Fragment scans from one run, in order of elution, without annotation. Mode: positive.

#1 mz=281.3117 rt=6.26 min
peakList:
- moz: 83.1046
  abundance: 20
- moz: 95.1089
  abundance: 15
- moz: 97.1243
  abundance: 39
- moz: 109.1254
  abundance: 14
- moz: 111.1424
  abundance: 35
- moz: 121.1290
  abundance: 9
- moz: 125.1614
  abundance: 20
- moz: 133.1311
  abundance: 19
- moz: 135.1471
  abundance: 9
- moz: 137.1278
  abundance: 9
- moz: 139.1799
  abundance: 13
- moz: 147.1500
  abundance: 13
- moz: 149.1664
  abundance: 14
- moz: 155.1432
  abundance: 9
- moz: 163.1852
  abundance: 12
- moz: 165.1646
  abundance: 9
- moz: 167.1814
  abundance: 9
- moz: 175.1887
  abundance: 10
- moz: 179.1855
  abundance: 9
- moz: 189.2050
  abundance: 12
- moz: 193.2032
  abundance: 14
- moz: 207.2232
  abundance: 14
- moz: 221.2748
  abundance: 11
- moz: 245.2821
  abundance: 56
- moz: 246.2857
  abundance: 15
- moz: 263.2977
  abundance: 100
- moz: 264.2997
  abundance: 25
- moz: 281.3106
  abundance: 29

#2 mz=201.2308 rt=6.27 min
peakList:
- moz: 83.0706
  abundance: 2
- moz: 83.1069
  abundance: 2
- moz: 85.1190
  abundance: 3
- moz: 89.0806
  abundance: 7
- moz: 95.1086
  abundance: 2
- moz: 97.1240
  abundance: 2
- moz: 99.1012
  abundance: 1
- moz: 101.0844
  abundance: 4
- moz: 103.0990
  abundance: 13
- moz: 104.1017
  abundance: 2
- moz: 106.0707
  abundance: 2
- moz: 111.1049
  abundance: 2
- moz: 111.1438
  abundance: 2
- moz: 117.1180
  abundance: 4
- moz: 118.8373
  abundance: 2
- moz: 121.1291
  abundance: 2
- moz: 122.1214
  abundance: 1
- moz: 124.8609
  abundance: 2
- moz: 125.1254
  abundance: 5
- moz: 131.1382
  abundance: 4
- moz: 145.1515
  abundance: 3
- moz: 149.1556
  abundance: 3
- moz: 159.1743
  abundance: 2
- moz: 163.1818
  abundance: 4
- moz: 170.1434
  abundance: 2
- moz: 175.1957
  abundance: 2
- moz: 183.2146
  abundance: 2
- moz: 201.2310
  abundance: 100

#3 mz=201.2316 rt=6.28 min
peakList:
- moz: 83.0696
  abundance: 1
- moz: 85.0843
  abundance: 2
- moz: 85.1214
  abundance: 3
- moz: 89.0807
  abundance: 11
- moz: 91.0765
  abundance: 1
- moz: 95.1080
  abundance: 2
- moz: 97.0875
  abundance: 2
- moz: 97.1247
  abundance: 2
- moz: 99.0177
  abundance: 1
- moz: 101.0828
  abundance: 2
- moz: 103.1002
  abundance: 15
- moz: 109.1254
  abundance: 2
- moz: 111.1056
  abundance: 3
- moz: 113.1341
  abundance: 1
- moz: 115.1005
  abundance: 1
- moz: 116.1375
  abundance: 1
- moz: 117.1200
  abundance: 3
- moz: 124.0317
  abundance: 1
- moz: 125.1238
  abundance: 2
- moz: 131.1365
  abundance: 2
- moz: 139.1386
  abundance: 1
- moz: 145.1564
  abundance: 2
- moz: 159.1767
  abundance: 1
- moz: 180.8699
  abundance: 1
- moz: 181.1974
  abundance: 1
- moz: 183.2166
  abundance: 1
- moz: 185.1650
  abundance: 1
- moz: 201.2319
  abundance: 100

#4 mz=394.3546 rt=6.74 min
peakList:
- moz: 85.1032
  abundance: 7
- moz: 89.0619
  abundance: 19
- moz: 99.1183
  abundance: 6
- moz: 111.1183
  abundance: 4
- moz: 113.1331
  abundance: 8
- moz: 127.1508
  abundance: 8
- moz: 129.0739
  abundance: 3
- moz: 133.0870
  abundance: 28
- moz: 134.0955
  abundance: 3
- moz: 157.1062
  abundance: 5
- moz: 177.1140
  abundance: 10
- moz: 183.2138
  abundance: 8
- moz: 191.1633
  abundance: 4
- moz: 195.1245
  abundance: 40
- moz: 196.1253
  abundance: 5
- moz: 201.1631
  abundance: 3
- moz: 221.1413
  abundance: 6
- moz: 243.1497
  abundance: 4
- moz: 296.1826
  abundance: 7
- moz: 296.6849
  abundance: 6
- moz: 317.1585
  abundance: 3
- moz: 333.3025
  abundance: 4
- moz: 338.1845
  abundance: 3
- moz: 371.2289
  abundance: 5
- moz: 377.3289
  abundance: 100
- moz: 378.3300
  abundance: 37
- moz: 379.3328
  abundance: 3
- moz: 394.3540
  abundance: 7

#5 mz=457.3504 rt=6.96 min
peakList:
- moz: 85.1001
  abundance: 2
- moz: 95.0884
  abundance: 2
- moz: 105.0730
  abundance: 2
- moz: 109.1045
  abundance: 1
- moz: 113.1349
  abundance: 2
- moz: 131.0885
  abundance: 2
- moz: 133.0858
  abundance: 1
- moz: 182.1389
  abundance: 2
- moz: 189.0442
  abundance: 2
- moz: 191.1381
  abundance: 1
- moz: 199.1267
  abundance: 1
- moz: 207.1753
  abundance: 4
- moz: 229.1274
  abundance: 1
- moz: 231.1721
  abundance: 3
- moz: 238.1145
  abundance: 2
- moz: 239.1770
  abundance: 2
- moz: 246.2003
  abundance: 1
- moz: 261.1714
  abundance: 1
- moz: 340.2378
  abundance: 2
- moz: 351.6995
  abundance: 2
- moz: 384.7321
  abundance: 1
- moz: 422.2646
  abundance: 1
- moz: 438.3496
  abundance: 2
- moz: 438.3546
  abundance: 3
- moz: 449.7562
  abundance: 2
- moz: 455.2928
  abundance: 1
- moz: 455.3483
  abundance: 3
- moz: 457.3514
  abundance: 100

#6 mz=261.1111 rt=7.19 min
peakList:
- moz: 91.1093
  abundance: 3
- moz: 101.0632
  abundance: 3
- moz: 123.0937
  abundance: 4
- moz: 127.1202
  abundance: 5
- moz: 143.1076
  abundance: 4
- moz: 167.1142
  abundance: 5
- moz: 175.0491
  abundance: 4
- moz: 183.1815
  abundance: 4
- moz: 193.0310
  abundance: 3
- moz: 193.8051
  abundance: 2
- moz: 205.0127
  abundance: 5
- moz: 208.1527
  abundance: 2
- moz: 225.1521
  abundance: 6
- moz: 227.1250
  abundance: 4
- moz: 237.9890
  abundance: 4
- moz: 243.1564
  abundance: 3
- moz: 246.1475
  abundance: 3
- moz: 258.1478
  abundance: 3
- moz: 258.8701
  abundance: 3
- moz: 259.1357
  abundance: 3
- moz: 261.1116
  abundance: 100

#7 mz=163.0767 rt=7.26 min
peakList:
- moz: 105.0347
  abundance: 62
- moz: 106.0348
  abundance: 15
- moz: 109.1025
  abundance: 11
- moz: 116.9525
  abundance: 18
- moz: 146.0928
  abundance: 14
- moz: 163.0763
  abundance: 100

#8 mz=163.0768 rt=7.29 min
peakList:
- moz: 93.0645
  abundance: 12
- moz: 105.0341
  abundance: 66
- moz: 105.0933
  abundance: 5
- moz: 105.1076
  abundance: 3
- moz: 106.0390
  abundance: 6
- moz: 121.1013
  abundance: 8
- moz: 143.9600
  abundance: 16
- moz: 163.0762
  abundance: 100

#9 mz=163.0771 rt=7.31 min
peakList:
- moz: 105.0346
  abundance: 38
- moz: 114.9556
  abundance: 7
- moz: 132.9660
  abundance: 11
- moz: 135.1803
  abundance: 10
- moz: 161.1019
  abundance: 13
- moz: 163.0771
  abundance: 100

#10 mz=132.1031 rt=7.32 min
peakList:
- moz: 86.0974
  abundance: 97
- moz: 87.1016
  abundance: 11
- moz: 100.0147
  abundance: 13
- moz: 100.0883
  abundance: 2
- moz: 101.0112
  abundance: 13
- moz: 102.0146
  abundance: 11
- moz: 109.0184
  abundance: 14
- moz: 111.0224
  abundance: 17
- moz: 112.0184
  abundance: 3
- moz: 113.9661
  abundance: 13
- moz: 116.9742
  abundance: 10
- moz: 117.9600
  abundance: 15
- moz: 118.9666
  abundance: 6
- moz: 127.9552
  abundance: 9
- moz: 128.8721
  abundance: 12
- moz: 132.1053
  abundance: 100

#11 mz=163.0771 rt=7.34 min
peakList:
- moz: 105.0351
  abundance: 34
- moz: 106.0370
  abundance: 12
- moz: 107.0817
  abundance: 14
- moz: 110.0099
  abundance: 5
- moz: 119.0516
  abundance: 16
- moz: 144.1080
  abundance: 15
- moz: 163.0761
  abundance: 100

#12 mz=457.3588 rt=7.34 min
peakList:
- moz: 95.0887
  abundance: 11
- moz: 121.1022
  abundance: 8
- moz: 135.0463
  abundance: 5
- moz: 161.0975
  abundance: 5
- moz: 161.1328
  abundance: 11
- moz: 171.0999
  abundance: 5
- moz: 171.1198
  abundance: 9
- moz: 173.1304
  abundance: 8
- moz: 175.1504
  abundance: 10
- moz: 180.1058
  abundance: 5
- moz: 191.1805
  abundance: 9
- moz: 193.1590
  abundance: 11
- moz: 215.1494
  abundance: 5
- moz: 217.1178
  abundance: 7
- moz: 244.2145
  abundance: 5
- moz: 271.1556
  abundance: 24
- moz: 289.2533
  abundance: 5
- moz: 313.2916
  abundance: 8
- moz: 343.0929
  abundance: 5
- moz: 403.3351
  abundance: 11
- moz: 421.3488
  abundance: 35
- moz: 422.3539
  abundance: 6
- moz: 438.3585
  abundance: 6
- moz: 439.3557
  abundance: 29
- moz: 440.3607
  abundance: 12
- moz: 441.3624
  abundance: 8
- moz: 455.3464
  abundance: 53
- moz: 457.3558
  abundance: 100

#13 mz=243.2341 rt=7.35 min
peakList:
- moz: 85.0672
  abundance: 14
- moz: 85.1002
  abundance: 15
- moz: 89.0615
  abundance: 19
- moz: 89.1111
  abundance: 25
- moz: 92.0091
  abundance: 13
- moz: 99.0827
  abundance: 13
- moz: 101.0620
  abundance: 21
- moz: 103.0776
  abundance: 13
- moz: 104.0912
  abundance: 15
- moz: 109.0655
  abundance: 14
- moz: 109.1064
  abundance: 23
- moz: 111.0801
  abundance: 16
- moz: 114.1366
  abundance: 18
- moz: 123.1202
  abundance: 14
- moz: 131.1046
  abundance: 12
- moz: 133.1107
  abundance: 15
- moz: 158.1262
  abundance: 14
- moz: 159.1377
  abundance: 15
- moz: 167.1477
  abundance: 16
- moz: 171.1394
  abundance: 18
- moz: 173.1587
  abundance: 15
- moz: 187.1661
  abundance: 21
- moz: 201.1208
  abundance: 16
- moz: 204.7654
  abundance: 19
- moz: 219.1997
  abundance: 15
- moz: 223.2711
  abundance: 14
- moz: 225.2388
  abundance: 15
- moz: 243.2345
  abundance: 100

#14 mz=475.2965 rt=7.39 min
peakList:
- moz: 93.0722
  abundance: 11
- moz: 103.0594
  abundance: 16
- moz: 138.9997
  abundance: 15
- moz: 161.1332
  abundance: 12
- moz: 163.1091
  abundance: 10
- moz: 201.1510
  abundance: 10
- moz: 251.0489
  abundance: 100
- moz: 261.1076
  abundance: 11
- moz: 265.1403
  abundance: 15
- moz: 285.2426
  abundance: 13
- moz: 297.2042
  abundance: 10
- moz: 299.1458
  abundance: 11
- moz: 307.1119
  abundance: 57
- moz: 308.1138
  abundance: 27
- moz: 318.1678
  abundance: 10
- moz: 319.2289
  abundance: 11
- moz: 325.1253
  abundance: 11
- moz: 363.1714
  abundance: 71
- moz: 364.1721
  abundance: 19
- moz: 383.2210
  abundance: 10
- moz: 419.2351
  abundance: 71
- moz: 420.2315
  abundance: 17
- moz: 439.3476
  abundance: 12
- moz: 455.3558
  abundance: 16
- moz: 457.3490
  abundance: 13
- moz: 459.3513
  abundance: 22
- moz: 473.3207
  abundance: 34
- moz: 475.2993
  abundance: 51

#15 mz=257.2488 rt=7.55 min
peakList:
- moz: 82.0707
  abundance: 11
- moz: 83.0606
  abundance: 15
- moz: 83.0885
  abundance: 18
- moz: 85.1008
  abundance: 28
- moz: 89.0604
  abundance: 13
- moz: 92.9515
  abundance: 10
- moz: 99.1163
  abundance: 12
- moz: 101.0635
  abundance: 17
- moz: 105.0348
  abundance: 11
- moz: 109.1153
  abundance: 13
- moz: 111.1174
  abundance: 16
- moz: 123.1158
  abundance: 12
- moz: 124.0085
  abundance: 16
- moz: 125.1000
  abundance: 11
- moz: 128.1129
  abundance: 19
- moz: 135.1158
  abundance: 11
- moz: 139.1170
  abundance: 14
- moz: 163.0754
  abundance: 24
- moz: 164.0805
  abundance: 11
- moz: 177.1675
  abundance: 12
- moz: 195.1747
  abundance: 14
- moz: 195.2081
  abundance: 14
- moz: 207.1731
  abundance: 15
- moz: 220.2146
  abundance: 12
- moz: 220.2339
  abundance: 12
- moz: 239.1261
  abundance: 14
- moz: 239.1472
  abundance: 19
- moz: 257.2495
  abundance: 100

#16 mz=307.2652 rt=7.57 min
peakList:
- moz: 81.0703
  abundance: 19
- moz: 95.0877
  abundance: 53
- moz: 97.1003
  abundance: 42
- moz: 105.0366
  abundance: 19
- moz: 108.8498
  abundance: 18
- moz: 109.0727
  abundance: 36
- moz: 109.1008
  abundance: 25
- moz: 111.0824
  abundance: 18
- moz: 123.1187
  abundance: 19
- moz: 123.1469
  abundance: 20
- moz: 128.0861
  abundance: 21
- moz: 135.1209
  abundance: 19
- moz: 137.0932
  abundance: 22
- moz: 149.1463
  abundance: 19
- moz: 163.1145
  abundance: 20
- moz: 163.1476
  abundance: 18
- moz: 165.1264
  abundance: 22
- moz: 167.9431
  abundance: 20
- moz: 173.1329
  abundance: 41
- moz: 179.1794
  abundance: 28
- moz: 191.1484
  abundance: 20
- moz: 192.9624
  abundance: 18
- moz: 237.1850
  abundance: 36
- moz: 268.0240
  abundance: 19
- moz: 287.2756
  abundance: 20
- moz: 289.2517
  abundance: 31
- moz: 305.2603
  abundance: 25
- moz: 307.2666
  abundance: 100

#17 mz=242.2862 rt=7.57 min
peakList:
- moz: 85.1035
  abundance: 5
- moz: 86.1027
  abundance: 5
- moz: 89.0624
  abundance: 5
- moz: 95.0835
  abundance: 4
- moz: 97.0905
  abundance: 5
- moz: 105.0325
  abundance: 11
- moz: 106.0404
  abundance: 8
- moz: 113.0964
  abundance: 4
- moz: 117.0928
  abundance: 7
- moz: 117.8944
  abundance: 6
- moz: 121.1061
  abundance: 5
- moz: 121.9564
  abundance: 4
- moz: 135.1137
  abundance: 6
- moz: 137.0569
  abundance: 5
- moz: 161.1378
  abundance: 7
- moz: 164.1215
  abundance: 7
- moz: 164.9629
  abundance: 6
- moz: 167.0889
  abundance: 4
- moz: 179.0833
  abundance: 7
- moz: 183.1604
  abundance: 7
- moz: 191.1443
  abundance: 4
- moz: 192.0027
  abundance: 9
- moz: 195.1751
  abundance: 5
- moz: 198.1579
  abundance: 5
- moz: 223.1348
  abundance: 5
- moz: 225.1138
  abundance: 5
- moz: 225.1586
  abundance: 4
- moz: 242.2858
  abundance: 100

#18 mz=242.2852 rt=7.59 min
peakList:
- moz: 91.0202
  abundance: 5
- moz: 99.0471
  abundance: 9
- moz: 105.0405
  abundance: 7
- moz: 106.0391
  abundance: 6
- moz: 121.0665
  abundance: 6
- moz: 125.0934
  abundance: 7
- moz: 161.0971
  abundance: 6
- moz: 163.0813
  abundance: 8
- moz: 164.9857
  abundance: 5
- moz: 189.0035
  abundance: 5
- moz: 197.1180
  abundance: 6
- moz: 207.0988
  abundance: 8
- moz: 207.1373
  abundance: 5
- moz: 223.1523
  abundance: 6
- moz: 223.2354
  abundance: 6
- moz: 224.1125
  abundance: 9
- moz: 242.2856
  abundance: 100

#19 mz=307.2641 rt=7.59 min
peakList:
- moz: 81.0690
  abundance: 16
- moz: 83.0895
  abundance: 25
- moz: 86.0823
  abundance: 18
- moz: 89.0604
  abundance: 17
- moz: 95.0872
  abundance: 34
- moz: 96.9063
  abundance: 16
- moz: 109.1051
  abundance: 36
- moz: 111.1178
  abundance: 26
- moz: 113.0603
  abundance: 17
- moz: 123.1178
  abundance: 17
- moz: 133.1061
  abundance: 19
- moz: 135.0904
  abundance: 23
- moz: 136.1205
  abundance: 16
- moz: 137.1336
  abundance: 17
- moz: 149.0975
  abundance: 19
- moz: 151.1483
  abundance: 33
- moz: 165.1287
  abundance: 16
- moz: 177.1267
  abundance: 24
- moz: 181.1233
  abundance: 19
- moz: 188.1491
  abundance: 16
- moz: 201.1574
  abundance: 17
- moz: 223.1711
  abundance: 19
- moz: 237.1851
  abundance: 19
- moz: 263.2416
  abundance: 35
- moz: 271.2430
  abundance: 21
- moz: 283.0222
  abundance: 17
- moz: 289.2522
  abundance: 36
- moz: 307.2679
  abundance: 100

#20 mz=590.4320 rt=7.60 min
peakList:
- moz: 95.0870
  abundance: 19
- moz: 101.0983
  abundance: 20
- moz: 108.0857
  abundance: 32
- moz: 117.0932
  abundance: 40
- moz: 133.0900
  abundance: 20
- moz: 146.1149
  abundance: 18
- moz: 155.1061
  abundance: 18
- moz: 157.1241
  abundance: 18
- moz: 175.1357
  abundance: 45
- moz: 179.1735
  abundance: 21
- moz: 195.1442
  abundance: 33
- moz: 195.8112
  abundance: 21
- moz: 204.1514
  abundance: 37
- moz: 223.1463
  abundance: 21
- moz: 227.1241
  abundance: 24
- moz: 233.1769
  abundance: 40
- moz: 234.1774
  abundance: 23
- moz: 237.1667
  abundance: 19
- moz: 252.1911
  abundance: 20
- moz: 261.1096
  abundance: 23
- moz: 277.2114
  abundance: 26
- moz: 279.2359
  abundance: 27
- moz: 292.2255
  abundance: 26
- moz: 349.2561
  abundance: 39
- moz: 383.3070
  abundance: 20
- moz: 411.3647
  abundance: 100
- moz: 412.3688
  abundance: 38
- moz: 429.3868
  abundance: 27

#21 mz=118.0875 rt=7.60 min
peakList:
- moz: 79.0183
  abundance: 24
- moz: 118.0870
  abundance: 100

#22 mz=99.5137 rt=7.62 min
peakList:
- moz: 91.7518
  abundance: 5
- moz: 97.0119
  abundance: 13
- moz: 98.0091
  abundance: 27
- moz: 99.5127
  abundance: 100

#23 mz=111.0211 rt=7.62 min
peakList:
- moz: 97.0101
  abundance: 95
- moz: 97.1255
  abundance: 59
- moz: 99.0094
  abundance: 62
- moz: 99.9531
  abundance: 68
- moz: 99.9670
  abundance: 51
- moz: 100.0154
  abundance: 83
- moz: 107.0095
  abundance: 68
- moz: 109.0238
  abundance: 100
- moz: 111.0234
  abundance: 92

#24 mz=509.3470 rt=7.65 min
peakList:
- moz: 87.0422
  abundance: 23
- moz: 95.0814
  abundance: 23
- moz: 99.0452
  abundance: 30
- moz: 123.1159
  abundance: 22
- moz: 134.0942
  abundance: 24
- moz: 140.1201
  abundance: 29
- moz: 143.0840
  abundance: 22
- moz: 163.0636
  abundance: 25
- moz: 171.8632
  abundance: 26
- moz: 189.1583
  abundance: 26
- moz: 195.1048
  abundance: 22
- moz: 205.1610
  abundance: 26
- moz: 209.1206
  abundance: 23
- moz: 211.1366
  abundance: 34
- moz: 211.1724
  abundance: 23
- moz: 216.1497
  abundance: 25
- moz: 259.1680
  abundance: 25
- moz: 261.2266
  abundance: 25
- moz: 269.1770
  abundance: 22
- moz: 282.2203
  abundance: 23
- moz: 311.1723
  abundance: 26
- moz: 460.1592
  abundance: 23
- moz: 460.1962
  abundance: 23
- moz: 493.3174
  abundance: 22
- moz: 493.4050
  abundance: 30
- moz: 495.3460
  abundance: 23
- moz: 507.3590
  abundance: 25
- moz: 509.3468
  abundance: 100

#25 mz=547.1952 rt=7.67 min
peakList:
- moz: 105.0346
  abundance: 5
- moz: 127.1430
  abundance: 6
- moz: 137.1059
  abundance: 10
- moz: 147.1213
  abundance: 5
- moz: 157.0983
  abundance: 5
- moz: 159.1430
  abundance: 5
- moz: 168.0999
  abundance: 5
- moz: 181.0546
  abundance: 5
- moz: 188.1113
  abundance: 6
- moz: 189.1488
  abundance: 7
- moz: 195.1362
  abundance: 6
- moz: 196.1372
  abundance: 5
- moz: 199.1245
  abundance: 6
- moz: 216.1324
  abundance: 6
- moz: 225.1407
  abundance: 6
- moz: 233.0816
  abundance: 13
- moz: 269.1023
  abundance: 5
- moz: 280.2638
  abundance: 6
- moz: 305.1416
  abundance: 6
- moz: 313.2740
  abundance: 10
- moz: 317.7008
  abundance: 6
- moz: 337.1062
  abundance: 100
- moz: 338.1073
  abundance: 20
- moz: 382.1956
  abundance: 7
- moz: 436.1817
  abundance: 6
- moz: 527.3994
  abundance: 7
- moz: 544.3916
  abundance: 14
- moz: 545.3950
  abundance: 6

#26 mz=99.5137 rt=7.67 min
peakList:
- moz: 87.7485
  abundance: 43
- moz: 99.5133
  abundance: 100

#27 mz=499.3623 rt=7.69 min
peakList:
- moz: 79.8849
  abundance: 7
- moz: 96.0902
  abundance: 7
- moz: 99.1204
  abundance: 8
- moz: 115.0817
  abundance: 7
- moz: 125.0646
  abundance: 12
- moz: 126.0559
  abundance: 7
- moz: 137.1011
  abundance: 7
- moz: 157.1031
  abundance: 7
- moz: 167.1068
  abundance: 7
- moz: 185.0105
  abundance: 8
- moz: 188.0894
  abundance: 7
- moz: 193.1309
  abundance: 7
- moz: 209.1179
  abundance: 7
- moz: 226.0991
  abundance: 7
- moz: 261.1112
  abundance: 21
- moz: 263.2387
  abundance: 7
- moz: 264.1393
  abundance: 7
- moz: 289.1519
  abundance: 7
- moz: 293.8900
  abundance: 8
- moz: 326.3079
  abundance: 7
- moz: 411.3652
  abundance: 7
- moz: 432.2132
  abundance: 7
- moz: 470.2594
  abundance: 7
- moz: 480.3881
  abundance: 7
- moz: 483.0228
  abundance: 8
- moz: 497.3385
  abundance: 8
- moz: 497.3842
  abundance: 9
- moz: 499.3616
  abundance: 100

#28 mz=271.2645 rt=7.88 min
peakList:
- moz: 89.0604
  abundance: 18
- moz: 93.0704
  abundance: 25
- moz: 95.0849
  abundance: 24
- moz: 97.1080
  abundance: 26
- moz: 101.0589
  abundance: 18
- moz: 103.0877
  abundance: 25
- moz: 109.1007
  abundance: 19
- moz: 111.1169
  abundance: 20
- moz: 117.0942
  abundance: 23
- moz: 121.0031
  abundance: 20
- moz: 127.1136
  abundance: 20
- moz: 131.1092
  abundance: 18
- moz: 137.1312
  abundance: 20
- moz: 141.0935
  abundance: 24
- moz: 149.0562
  abundance: 23
- moz: 151.1483
  abundance: 39
- moz: 153.1319
  abundance: 27
- moz: 153.1638
  abundance: 29
- moz: 162.9823
  abundance: 27
- moz: 189.9998
  abundance: 30
- moz: 211.0134
  abundance: 21
- moz: 212.0861
  abundance: 23
- moz: 225.1314
  abundance: 19
- moz: 234.2352
  abundance: 24
- moz: 251.2512
  abundance: 25
- moz: 267.2708
  abundance: 33
- moz: 268.2781
  abundance: 21
- moz: 271.2659
  abundance: 100

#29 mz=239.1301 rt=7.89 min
peakList:
- moz: 85.1021
  abundance: 9
- moz: 95.0872
  abundance: 7
- moz: 96.0511
  abundance: 10
- moz: 97.8616
  abundance: 7
- moz: 105.0340
  abundance: 17
- moz: 106.0371
  abundance: 11
- moz: 111.0780
  abundance: 9
- moz: 117.0946
  abundance: 21
- moz: 123.0431
  abundance: 8
- moz: 124.0772
  abundance: 8
- moz: 125.0667
  abundance: 10
- moz: 131.0022
  abundance: 8
- moz: 137.9705
  abundance: 11
- moz: 162.8428
  abundance: 8
- moz: 163.0768
  abundance: 100
- moz: 163.1168
  abundance: 4
- moz: 163.9125
  abundance: 3
- moz: 164.0803
  abundance: 10
- moz: 165.1696
  abundance: 7
- moz: 171.1212
  abundance: 6
- moz: 181.0891
  abundance: 10
- moz: 183.1762
  abundance: 3
- moz: 185.0130
  abundance: 8
- moz: 217.1444
  abundance: 11
- moz: 221.1612
  abundance: 6
- moz: 221.2233
  abundance: 6
- moz: 239.1329
  abundance: 12

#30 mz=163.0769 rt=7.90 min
peakList:
- moz: 94.0817
  abundance: 22
- moz: 100.9532
  abundance: 7
- moz: 105.0354
  abundance: 48
- moz: 105.0546
  abundance: 25
- moz: 105.9510
  abundance: 12
- moz: 106.0390
  abundance: 19
- moz: 116.9785
  abundance: 24
- moz: 132.9706
  abundance: 17
- moz: 163.0746
  abundance: 100

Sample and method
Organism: Homo sapiens
Instrument: maXis
Preparation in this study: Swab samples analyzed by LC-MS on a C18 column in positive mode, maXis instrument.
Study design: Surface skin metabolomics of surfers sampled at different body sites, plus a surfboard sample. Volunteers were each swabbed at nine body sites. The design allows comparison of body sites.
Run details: material: skin swab, nose; method: C18 column, positive mode, maXis
Title: Surferbiome London
Tags: surferbiome, american gut
